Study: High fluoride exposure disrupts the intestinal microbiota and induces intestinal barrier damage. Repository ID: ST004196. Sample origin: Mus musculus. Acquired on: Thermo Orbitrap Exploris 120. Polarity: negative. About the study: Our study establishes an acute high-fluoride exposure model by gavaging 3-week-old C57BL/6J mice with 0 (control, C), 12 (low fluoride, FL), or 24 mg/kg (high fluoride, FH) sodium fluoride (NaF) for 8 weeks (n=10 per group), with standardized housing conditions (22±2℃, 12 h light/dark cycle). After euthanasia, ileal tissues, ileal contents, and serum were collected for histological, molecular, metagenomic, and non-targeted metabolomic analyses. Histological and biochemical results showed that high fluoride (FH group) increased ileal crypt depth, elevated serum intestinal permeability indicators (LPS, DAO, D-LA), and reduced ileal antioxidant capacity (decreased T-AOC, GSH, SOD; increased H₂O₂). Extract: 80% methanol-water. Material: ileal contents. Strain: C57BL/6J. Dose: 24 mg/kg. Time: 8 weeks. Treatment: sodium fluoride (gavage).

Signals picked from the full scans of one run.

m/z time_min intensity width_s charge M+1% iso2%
330.068 1.16 1.3e6 3 - - -
357.104 1.16 1.2e6 3 1 18 -
319.035 1.16 5.5e5 7 - - -
328.088 1.16 5.4e5 3 - - -
279.995 1.16 5.3e5 7 - - -
301.069 1.16 4.9e5 3 - - -
186.077 1.17 9.9e5 3 1 11 -
320.043 1.17 6.1e5 10 - - -
213.124 1.18 1.5e6 6 1 12 -
318.130 1.18 5.3e5 4 1 16 -
87.009 1.19 2.0e6 4 - - -
96.960 1.21 2.4e6 33 - - -
75.009 1.21 1.6e6 3 - - -
414.162 1.21 4.2e5 4 1 19 -
509.150 1.21 4.0e5 5 - - -
320.073 1.21 6.0e5 4 1 9 -
303.083 1.21 4.9e5 4 - - -
181.036 1.21 3.9e5 3 - - -
219.077 1.22 3.2e6 4 1 11 -
293.054 1.22 5.1e5 4 1 11 27
257.077 1.22 4.6e5 5 1 13 -
188.949 1.22 4.6e5 34 - - -
214.018 1.22 9.8e5 9 - - -
238.021 1.22 7.9e5 4 1 8 9
389.167 1.23 3.6e5 5 1 21 -
75.009 1.23 1.5e6 3 - - -
204.087 1.23 6.9e5 4 1 9 -
263.070 1.24 7.2e5 4 1 12 -
307.990 1.26 7.7e5 7 - - -
332.146 1.26 3.7e5 5 - - -
346.125 1.27 1.1e6 5 1 14 -
75.009 1.27 1.5e6 6 - - -
211.072 1.31 7.5e5 5 - - -
288.120 1.33 2.0e6 5 1 12 2
301.049 1.34 7.2e5 8 - - -
103.040 1.36 1.1e6 3 1 5 -
274.140 1.36 5.4e5 5 1 13 -
303.083 1.36 5.2e5 5 1 13 -
75.009 1.37 1.5e6 1 - - -
257.077 1.37 9.0e5 5 1 11 -
293.054 1.37 5.0e5 5 - - -
243.051 1.38 3.9e5 6 1 14 -
347.097 1.39 7.0e5 7 - - -
459.172 1.39 3.7e5 7 - - -
394.074 1.41 5.3e5 7 1 15 -
302.135 1.41 5.0e5 9 - - -
75.009 1.41 1.5e6 5 - - -
372.093 1.45 1.8e6 5 1 16 3
316.151 1.46 3.6e5 5 1 16 -
75.009 1.46 1.6e6 9 - - -
243.135 1.46 5.8e5 22 1 14 -
147.066 1.46 4.9e5 4 1 9 -
384.093 1.49 7.6e5 7 - - -
341.090 1.53 5.3e5 6 - - -
117.019 1.53 4.2e5 4 1 6 -
345.082 1.53 5.3e5 6 1 18 -
215.140 1.54 1.6e6 6 - - -
484.128 1.55 3.8e5 8 - - -
192.894 1.56 4.3e5 37 - - -
483.125 1.60 1.6e6 8 - - -
198.936 1.60 7.7e5 33 - - -
401.924 1.63 3.8e5 6 - - -
304.078 1.63 1.6e6 7 1 11 3
241.082 1.64 3.3e6 7 1 10 -
277.059 1.64 2.6e6 7 1 10 34
207.931 1.64 5.5e5 33 - - -
222.040 1.64 2.6e6 6 - - -
199.805 1.64 5.9e5 26 - - -
331.114 1.64 4.2e5 7 - - -
267.073 1.67 1.0e6 9 1 12 -
309.118 1.68 4.1e5 6 1 19 -
235.926 1.69 1.5e6 34 - - -
190.928 1.70 3.1e6 32 - - -
75.009 1.70 1.6e6 3 - - -
336.858 1.70 4.3e5 25 - - -
146.938 1.70 1.4e6 32 - - -
180.899 1.70 4.3e5 30 - - -
205.839 1.70 4.1e5 19 - - -
88.988 1.71 1.5e6 9 - - -
197.808 1.71 1.1e6 26 - - -
195.811 1.72 9.8e5 26 - - -
214.880 1.72 7.1e5 23 - - -
207.836 1.72 4.3e5 20 - - -
187.861 1.72 3.0e6 29 - - -
189.858 1.72 2.0e6 29 - - -
308.994 1.75 4.1e5 12 - - -
318.009 1.77 6.4e5 8 - - -
428.066 1.77 4.4e5 7 - - -
289.944 1.78 3.2e6 7 - - -
291.941 1.78 1.9e6 7 1 12 -
477.172 1.78 4.5e5 5 1 24 -
419.046 1.78 2.6e6 6 - - -
87.009 1.78 2.0e6 110 1 5 -
75.009 1.78 1.5e6 2 - - -
548.148 1.78 9.6e5 5 1 33 13
548.256 1.78 8.6e5 6 - - -
117.019 1.78 6.9e5 36 - - -
427.079 1.78 5.0e5 6 1 20 -
299.973 1.79 2.3e6 7 1 12 31
474.072 1.79 1.1e6 7 - - -
367.124 1.79 6.1e5 7 1 18 -
215.032 1.79 9.9e5 7 1 8 -
235.072 1.79 5.8e5 6 - - -
232.059 1.79 4.9e5 6 1 11 -
593.146 1.80 1.5e6 5 1 32 7
712.219 1.80 1.5e6 4 1 47 11
421.042 1.80 8.3e5 5 - - -
270.109 1.80 6.5e5 5 1 12 -
420.049 1.80 5.4e5 5 - - -
437.082 1.80 4.9e5 6 - - -
813.151 1.80 4.0e5 6 - - -
497.062 1.80 3.8e5 7 1 26 -
188.092 1.80 3.6e5 5 - - -
583.117 1.80 5.5e5 5 - - -
351.004 1.80 3.9e5 6 1 25 -
205.071 1.81 1.8e6 5 1 10 -
187.061 1.81 8.2e5 6 1 10 -
75.009 1.83 1.6e6 4 - - -
316.963 1.84 4.1e5 9 1 11 -
115.040 1.86 1.0e6 5 - - -
115.040 1.88 1.1e6 4 - - -
96.960 1.88 9.4e5 1 - - -
96.960 1.90 9.4e5 3 - - -
244.130 1.94 4.1e5 7 1 11 -
75.009 1.95 1.6e6 5 - - -
75.009 1.99 1.5e6 2 - - -
96.960 1.99 8.1e5 5 - - -
88.988 2.00 1.6e6 17 - - -
201.124 2.01 8.2e5 6 1 12 -
293.114 2.01 4.8e5 8 - - -
75.009 2.04 1.5e6 3 - - -
75.009 2.06 1.5e6 2 - - -
96.960 2.06 7.1e5 3 - - -
207.931 2.07 5.0e5 74 - - -
225.088 2.09 3.2e6 8 1 11 -
75.009 2.09 1.6e6 6 - - -
112.985 2.12 5.3e5 3 - - -
231.135 2.12 5.2e5 6 1 12 -
287.033 2.13 3.8e5 7 1 14 -
217.119 2.14 8.2e5 6 1 11 -
96.960 2.16 6.7e5 2 - - -
96.960 2.19 6.1e5 2 - - -
219.106 2.21 6.7e5 6 - - -
244.130 2.21 5.5e5 6 1 12 -
75.009 2.21 1.5e6 3 - - -
315.072 2.21 3.6e5 12 - - -
88.988 2.22 1.3e6 2 1 3 -
259.129 2.23 4.5e5 6 1 12 -
189.858 2.24 2.1e6 65 - - -
245.114 2.24 5.4e5 5 1 10 -
279.108 2.24 4.7e5 8 1 10 -
88.988 2.25 1.4e6 3 - - -
198.936 2.25 7.9e5 65 - - -
288.156 2.26 6.3e5 7 1 14 -
357.079 2.28 1.2e6 22 1 14 -
75.009 2.31 1.5e6 13 - - -
146.938 2.32 1.5e6 62 - - -
180.899 2.32 5.0e5 58 - - -
88.988 2.34 1.7e6 2 - - -
336.858 2.35 5.0e5 50 - - -
96.960 2.36 5.1e5 3 - - -
329.087 2.37 3.6e5 10 - - -
431.119 2.40 6.3e5 11 - - -
214.880 2.41 9.0e5 54 - - -
382.099 2.42 8.3e5 10 1 17 -
88.988 2.43 1.9e6 7 - - -
201.124 2.47 5.0e5 6 1 11 -
88.988 2.48 1.7e6 2 - - -
287.033 2.49 5.8e5 6 - - -
75.009 2.52 1.5e6 4 - - -
88.988 2.53 1.9e6 7 - - -
96.960 2.53 4.2e5 27 - - -
75.009 2.56 1.6e6 4 - - -
279.108 2.58 5.3e5 7 1 14 -
380.155 2.61 8.5e5 10 - - -
227.140 2.61 6.5e5 7 1 12 -
75.009 2.64 1.5e6 3 - - -
75.009 2.66 1.6e6 3 - - -
149.027 2.66 6.4e5 20 - - -
88.988 2.67 1.7e6 4 - - -
277.119 2.68 4.7e5 22 1 18 -
88.988 2.70 1.6e6 5 1 3 -
75.009 2.70 1.6e6 2 - - -
205.839 2.70 5.8e5 53 - - -
207.836 2.71 5.9e5 52 - - -
259.129 2.73 1.0e6 5 - - -
75.009 2.74 1.5e6 2 - - -
194.046 2.75 4.1e5 7 - - -
235.926 2.78 1.4e6 74 - - -
75.009 2.79 1.5e6 2 - - -
197.808 2.80 2.4e6 23 1 3 45
195.811 2.80 2.0e6 23 1 2 -
461.129 2.80 5.5e5 6 - - -
117.019 2.80 4.7e5 43 - - -
184.061 2.81 1.1e6 5 1 10 -
75.009 2.83 1.5e6 5 - - -
313.092 2.85 4.9e5 4 1 17 -
359.097 2.85 9.5e5 4 1 15 -
366.105 2.85 4.0e5 3 1 18 -
260.023 2.85 3.6e5 14 - - -
